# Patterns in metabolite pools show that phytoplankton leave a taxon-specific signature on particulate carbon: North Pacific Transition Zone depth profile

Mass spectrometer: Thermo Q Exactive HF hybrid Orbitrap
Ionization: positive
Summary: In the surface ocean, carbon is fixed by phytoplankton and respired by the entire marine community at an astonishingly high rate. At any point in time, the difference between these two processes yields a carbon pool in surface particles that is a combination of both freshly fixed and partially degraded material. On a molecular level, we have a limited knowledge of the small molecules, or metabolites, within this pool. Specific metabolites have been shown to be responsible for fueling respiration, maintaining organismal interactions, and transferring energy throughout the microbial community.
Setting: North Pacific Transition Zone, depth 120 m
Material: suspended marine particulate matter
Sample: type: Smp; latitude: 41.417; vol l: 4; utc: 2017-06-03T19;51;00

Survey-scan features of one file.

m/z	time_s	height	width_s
181.022	413	4.2e4	16
385.197	413	3.9e4	4
227.523	413	3.8e4	44
206.129	413	3.5e4	25
328.624	414	1.6e5	105
245.117	414	1.1e5	14
401.125	414	1.1e5	16
326.056	414	1.1e5	21
429.005	414	1.1e5	20
96.058	414	9.1e4	108
104.107	414	7.8e4	18
431.003	414	5.5e4	21
142.123	414	4.3e4	97
154.086	414	4.0e4	28
183.113	415	4.2e4	23
267.957	416	5.3e4	23
145.097	416	4.0e4	18
153.066	417	5.8e4	220
132.077	417	4.0e4	6
177.102	417	3.2e4	14
115.059	418	4.9e4	12
578.274	418	4.4e4	36
90.055	418	4.0e4	21
97.065	418	3.5e4	9
323.138	419	7.1e4	10
158.101	419	6.2e4	23
269.955	419	5.5e4	17
333.081	419	3.9e4	5
356.938	419	3.8e4	7
336.147	419	3.5e4	18
161.096	420	3.3e4	16
242.158	420	3.1e4	10
94.546	421	1.3e5	17
193.144	421	4.7e4	103
154.072	421	4.6e4	24
173.128	421	3.7e4	39
92.071	421	3.5e4	15
166.117	422	3.2e4	12
135.102	422	3.1e4	8
206.139	423	3.8e4	23
